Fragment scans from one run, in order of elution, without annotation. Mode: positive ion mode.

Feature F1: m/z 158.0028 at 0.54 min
<peaks>
mz:125.003 ab:1.00
mz:106.992 ab:0.95
mz:97.008 ab:0.55
mz:78.998 ab:0.21
</peaks>

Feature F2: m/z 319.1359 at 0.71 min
<peaks>
mz:319.136 ab:1.00
mz:80.948 ab:0.23
mz:82.946 ab:0.21
mz:261.131 ab:0.17
mz:135.003 ab:0.05
mz:164.931 ab:0.04
mz:200.860 ab:0.02
mz:140.903 ab:0.01
mz:124.898 ab:0.01
</peaks>

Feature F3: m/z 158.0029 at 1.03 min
<peaks>
mz:125.003 ab:1.00
mz:106.992 ab:0.92
mz:97.008 ab:0.56
mz:78.998 ab:0.21
</peaks>

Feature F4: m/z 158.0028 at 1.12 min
<peaks>
mz:125.003 ab:1.00
mz:106.992 ab:0.92
mz:97.008 ab:0.54
mz:78.998 ab:0.22
</peaks>

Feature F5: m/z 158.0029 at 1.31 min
<peaks>
mz:125.003 ab:1.00
mz:106.992 ab:0.97
mz:97.008 ab:0.53
mz:78.998 ab:0.20
mz:111.969 ab:0.04
</peaks>

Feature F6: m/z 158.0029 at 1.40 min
<peaks>
mz:125.003 ab:1.00
mz:106.992 ab:0.90
mz:97.008 ab:0.53
mz:78.998 ab:0.18
mz:111.969 ab:0.05
</peaks>

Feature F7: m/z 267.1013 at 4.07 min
<peaks>
mz:244.086 ab:1.00
mz:226.075 ab:0.27
mz:262.096 ab:0.15
</peaks>

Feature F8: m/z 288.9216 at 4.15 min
<peaks>
mz:90.977 ab:1.00
mz:220.934 ab:0.40
mz:271.152 ab:0.09
</peaks>

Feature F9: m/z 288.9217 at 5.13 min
<peaks>
mz:90.977 ab:1.00
mz:220.934 ab:0.40
mz:233.033 ab:0.23
mz:261.065 ab:0.12
mz:187.028 ab:0.08
mz:251.044 ab:0.07
mz:205.039 ab:0.05
mz:97.065 ab:0.04
mz:115.076 ab:0.04
mz:215.023 ab:0.04
</peaks>

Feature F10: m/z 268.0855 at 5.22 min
<peaks>
mz:245.070 ab:1.00
mz:227.059 ab:0.54
mz:263.080 ab:0.33
mz:171.033 ab:0.08
mz:209.048 ab:0.07
mz:117.091 ab:0.06
mz:189.044 ab:0.04
</peaks>

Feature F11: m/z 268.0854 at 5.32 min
<peaks>
mz:245.070 ab:1.00
mz:227.059 ab:0.56
mz:263.080 ab:0.31
mz:184.061 ab:0.08
mz:90.977 ab:0.06
mz:209.049 ab:0.06
mz:171.033 ab:0.05
mz:189.044 ab:0.05
mz:97.065 ab:0.04
mz:194.114 ab:0.04
</peaks>

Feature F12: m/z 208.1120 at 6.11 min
<peaks>
mz:84.960 ab:1.00
mz:208.112 ab:0.47
mz:143.997 ab:0.36
mz:102.971 ab:0.22
mz:125.986 ab:0.21
mz:120.981 ab:0.11
</peaks>

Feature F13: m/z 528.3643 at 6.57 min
<peaks>
mz:154.123 ab:1.00
mz:171.149 ab:0.80
mz:341.243 ab:0.47
mz:323.233 ab:0.24
mz:305.222 ab:0.11
mz:306.206 ab:0.06
mz:153.139 ab:0.06
mz:170.117 ab:0.05
mz:109.101 ab:0.05
mz:324.216 ab:0.04
</peaks>

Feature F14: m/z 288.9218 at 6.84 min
<peaks>
mz:90.977 ab:1.00
mz:220.935 ab:0.38
</peaks>

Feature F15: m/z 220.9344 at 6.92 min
<peaks>
mz:193.050 ab:1.00
mz:175.039 ab:0.98
mz:90.977 ab:0.90
mz:119.049 ab:0.11
mz:147.044 ab:0.11
</peaks>

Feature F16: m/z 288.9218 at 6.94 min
<peaks>
mz:90.977 ab:1.00
mz:220.935 ab:0.39
</peaks>

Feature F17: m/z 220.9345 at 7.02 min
<peaks>
mz:193.050 ab:1.00
mz:175.039 ab:0.85
mz:90.977 ab:0.29
mz:119.049 ab:0.11
mz:147.044 ab:0.10
mz:165.055 ab:0.09
</peaks>

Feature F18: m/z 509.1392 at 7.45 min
<peaks>
mz:441.152 ab:1.00
mz:119.049 ab:0.23
mz:305.100 ab:0.12
</peaks>

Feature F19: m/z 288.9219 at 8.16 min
<peaks>
mz:90.977 ab:1.00
mz:220.934 ab:0.38
mz:261.137 ab:0.12
mz:205.111 ab:0.06
</peaks>

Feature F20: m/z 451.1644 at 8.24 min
<peaks>
mz:331.131 ab:1.00
mz:175.016 ab:0.46
mz:395.102 ab:0.46
mz:451.165 ab:0.42
mz:377.091 ab:0.30
mz:165.031 ab:0.28
mz:387.193 ab:0.28
mz:433.154 ab:0.27
mz:83.050 ab:0.21
mz:117.010 ab:0.20
</peaks>

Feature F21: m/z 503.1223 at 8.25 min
<peaks>
mz:211.028 ab:1.00
mz:119.049 ab:0.34
mz:267.054 ab:0.32
mz:229.038 ab:0.31
mz:371.080 ab:0.27
mz:193.017 ab:0.22
mz:353.069 ab:0.22
mz:249.043 ab:0.19
mz:343.085 ab:0.19
mz:225.043 ab:0.15
</peaks>

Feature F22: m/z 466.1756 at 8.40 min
<peaks>
mz:393.086 ab:1.00
mz:337.024 ab:0.56
mz:449.147 ab:0.17
mz:83.050 ab:0.08
</peaks>

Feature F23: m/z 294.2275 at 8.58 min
<peaks>
mz:171.138 ab:1.00
mz:165.079 ab:0.29
mz:277.203 ab:0.13
</peaks>

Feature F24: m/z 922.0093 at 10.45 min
<peaks>
mz:922.010 ab:1.00
mz:247.933 ab:0.17
mz:321.928 ab:0.15
mz:789.995 ab:0.13
mz:677.974 ab:0.12
mz:250.914 ab:0.09
mz:175.989 ab:0.06
mz:245.939 ab:0.05
mz:185.949 ab:0.05
mz:299.930 ab:0.04
</peaks>

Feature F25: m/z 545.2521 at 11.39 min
<peaks>
mz:291.141 ab:1.00
mz:387.085 ab:0.99
mz:235.079 ab:0.67
mz:365.215 ab:0.21
mz:331.023 ab:0.18
mz:179.016 ab:0.13
mz:309.151 ab:0.09
mz:429.132 ab:0.04
mz:263.147 ab:0.04
mz:170.970 ab:0.04
</peaks>

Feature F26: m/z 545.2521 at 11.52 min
<peaks>
mz:387.085 ab:1.00
mz:291.141 ab:0.94
mz:235.079 ab:0.70
mz:331.022 ab:0.20
mz:365.215 ab:0.20
mz:179.016 ab:0.13
mz:309.152 ab:0.10
mz:429.132 ab:0.05
mz:170.970 ab:0.05
</peaks>

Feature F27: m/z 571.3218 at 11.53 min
<peaks>
mz:371.108 ab:1.00
mz:257.154 ab:0.26
mz:235.079 ab:0.26
mz:291.141 ab:0.17
mz:173.096 ab:0.11
mz:315.045 ab:0.10
mz:201.091 ab:0.08
</peaks>

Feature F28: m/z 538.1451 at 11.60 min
<peaks>
mz:299.062 ab:1.00
mz:223.064 ab:0.76
mz:225.043 ab:0.54
mz:281.051 ab:0.15
mz:227.022 ab:0.13
mz:283.030 ab:0.05
mz:167.055 ab:0.05
</peaks>

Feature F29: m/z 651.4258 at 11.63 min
<peaks>
mz:461.269 ab:1.00
mz:549.358 ab:0.84
mz:577.353 ab:0.75
mz:619.399 ab:0.75
mz:405.206 ab:0.69
mz:249.185 ab:0.43
mz:507.274 ab:0.41
mz:535.342 ab:0.40
mz:233.154 ab:0.38
mz:591.404 ab:0.31
</peaks>

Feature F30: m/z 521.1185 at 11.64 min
<peaks>
mz:299.062 ab:1.00
mz:223.064 ab:0.73
mz:225.043 ab:0.63
mz:227.022 ab:0.18
mz:281.051 ab:0.15
mz:167.055 ab:0.10
mz:149.045 ab:0.09
mz:283.030 ab:0.08
mz:91.058 ab:0.06
mz:418.997 ab:0.05
</peaks>

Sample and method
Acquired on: Q Exactive
This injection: run type: blank; method: positive mode
Data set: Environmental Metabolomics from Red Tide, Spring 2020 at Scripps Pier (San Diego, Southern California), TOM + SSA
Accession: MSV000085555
